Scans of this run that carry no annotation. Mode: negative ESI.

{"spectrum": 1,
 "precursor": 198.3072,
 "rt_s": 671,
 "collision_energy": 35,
 "Mz": [160.8415, 162.8385],
 "ab": [37, 100]}

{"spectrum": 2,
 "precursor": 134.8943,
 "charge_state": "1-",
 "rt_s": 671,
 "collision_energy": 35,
 "Mz": [63.0055, 75.0085, 99.9255, 134.8943],
 "ab": [1, 1, 1, 100]}

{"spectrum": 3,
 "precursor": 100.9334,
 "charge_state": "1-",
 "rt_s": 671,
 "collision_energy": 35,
 "Mz": [64.9286, 100.9333],
 "ab": [1, 100]}

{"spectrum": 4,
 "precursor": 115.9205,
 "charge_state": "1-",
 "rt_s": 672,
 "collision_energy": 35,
 "Mz": [73.0292, 99.9255, 100.9257, 115.9204],
 "ab": [5, 5, 1, 100]}

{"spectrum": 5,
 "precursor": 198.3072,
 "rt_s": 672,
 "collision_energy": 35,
 "Mz": [160.8415, 162.8385],
 "ab": [35, 100]}

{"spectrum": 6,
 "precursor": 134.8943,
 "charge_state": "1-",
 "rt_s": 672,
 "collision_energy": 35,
 "Mz": [75.0084, 99.9255, 134.8943],
 "ab": [1, 1, 100]}

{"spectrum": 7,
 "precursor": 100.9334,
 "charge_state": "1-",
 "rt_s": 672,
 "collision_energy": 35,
 "Mz": [99.9255, 100.9333],
 "ab": [2, 100]}

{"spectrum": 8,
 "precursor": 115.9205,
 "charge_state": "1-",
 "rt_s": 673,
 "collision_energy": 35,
 "Mz": [73.0293, 99.9254, 115.9204],
 "ab": [5, 5, 100]}

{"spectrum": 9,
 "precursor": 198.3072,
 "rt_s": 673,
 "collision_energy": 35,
 "Mz": [160.8415, 162.8385],
 "ab": [36, 100]}

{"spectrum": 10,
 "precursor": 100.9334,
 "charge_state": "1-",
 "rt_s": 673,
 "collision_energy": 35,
 "Mz": [83.9306, 100.9333],
 "ab": [1, 100]}

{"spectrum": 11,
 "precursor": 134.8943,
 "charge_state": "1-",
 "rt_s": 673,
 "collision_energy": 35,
 "Mz": [75.0085, 99.9254, 134.8943],
 "ab": [1, 1, 100]}

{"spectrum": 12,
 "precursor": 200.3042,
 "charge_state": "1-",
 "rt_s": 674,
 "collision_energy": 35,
 "Mz": [162.8385, 164.8355],
 "ab": [100, 90]}

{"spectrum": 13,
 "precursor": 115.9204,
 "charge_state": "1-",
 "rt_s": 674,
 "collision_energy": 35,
 "Mz": [73.0293, 99.9255, 115.9204],
 "ab": [5, 6, 100]}

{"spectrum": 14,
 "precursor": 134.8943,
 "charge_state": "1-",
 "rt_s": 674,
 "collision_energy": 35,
 "Mz": [92.9044, 93.0343, 93.0455, 94.0295, 94.9694, 99.9257],
 "ab": [50, 81, 87, 52, 36, 100]}

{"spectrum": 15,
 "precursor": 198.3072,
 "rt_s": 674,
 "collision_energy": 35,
 "Mz": [160.8415, 162.8385],
 "ab": [37, 100]}

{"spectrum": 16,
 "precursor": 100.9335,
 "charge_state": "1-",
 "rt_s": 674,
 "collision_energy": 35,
 "Mz": [99.9255, 100.9333],
 "ab": [2, 100]}

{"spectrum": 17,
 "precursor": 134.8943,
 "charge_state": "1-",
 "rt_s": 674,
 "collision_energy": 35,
 "Mz": [75.0085, 99.9255, 134.8943],
 "ab": [1, 1, 100]}

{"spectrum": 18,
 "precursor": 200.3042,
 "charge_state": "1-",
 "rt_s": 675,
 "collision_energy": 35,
 "Mz": [87.0448, 162.8386, 164.8356],
 "ab": [3, 100, 92]}

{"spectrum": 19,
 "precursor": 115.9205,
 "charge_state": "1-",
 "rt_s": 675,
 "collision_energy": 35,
 "Mz": [73.0293, 99.9255, 115.9204],
 "ab": [5, 5, 100]}

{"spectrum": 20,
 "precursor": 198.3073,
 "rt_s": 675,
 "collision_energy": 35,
 "Mz": [160.8415, 162.8385],
 "ab": [37, 100]}

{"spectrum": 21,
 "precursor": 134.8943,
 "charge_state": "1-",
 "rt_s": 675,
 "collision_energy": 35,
 "Mz": [75.0085, 99.9256, 134.8943],
 "ab": [2, 1, 100]}

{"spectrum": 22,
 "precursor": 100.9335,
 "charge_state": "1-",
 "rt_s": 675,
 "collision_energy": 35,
 "Mz": [99.9255, 100.9333],
 "ab": [2, 100]}

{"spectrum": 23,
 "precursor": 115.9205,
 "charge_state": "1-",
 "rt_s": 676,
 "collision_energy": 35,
 "Mz": [73.0293, 99.9255, 115.9204],
 "ab": [6, 5, 100]}

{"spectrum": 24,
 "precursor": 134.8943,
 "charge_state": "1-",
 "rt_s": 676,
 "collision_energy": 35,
 "Mz": [70.0158, 93.0343, 93.0455, 99.9254, 118.8334],
 "ab": [26, 99, 100, 68, 26]}

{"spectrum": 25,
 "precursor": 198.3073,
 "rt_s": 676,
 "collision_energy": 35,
 "Mz": [160.8415, 162.8385],
 "ab": [36, 100]}

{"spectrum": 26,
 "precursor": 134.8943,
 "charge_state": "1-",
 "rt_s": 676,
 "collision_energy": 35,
 "Mz": [75.0085, 99.9255, 134.8943],
 "ab": [2, 1, 100]}

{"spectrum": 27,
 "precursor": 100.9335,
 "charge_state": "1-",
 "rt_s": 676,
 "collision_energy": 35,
 "Mz": [99.9255, 100.9333],
 "ab": [2, 100]}

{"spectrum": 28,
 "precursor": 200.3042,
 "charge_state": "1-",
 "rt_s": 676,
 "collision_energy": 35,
 "Mz": [87.0448, 162.8385, 164.8355],
 "ab": [3, 100, 89]}

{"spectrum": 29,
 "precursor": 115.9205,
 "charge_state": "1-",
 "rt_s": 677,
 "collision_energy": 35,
 "Mz": [73.0293, 99.9254, 115.9204],
 "ab": [5, 6, 100]}

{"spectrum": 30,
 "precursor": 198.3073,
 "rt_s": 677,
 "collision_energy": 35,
 "Mz": [160.8415, 162.8385],
 "ab": [42, 100]}

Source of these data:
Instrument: Thermo Orbitrap Exploris 480
Sample: run type: pooled QC; chromatography: Reversed phase; ACQUITY UPLC HSS C18 (100 x 2.1mm,1.8um); sample source: Solvent Mixture; material: Urine
Project: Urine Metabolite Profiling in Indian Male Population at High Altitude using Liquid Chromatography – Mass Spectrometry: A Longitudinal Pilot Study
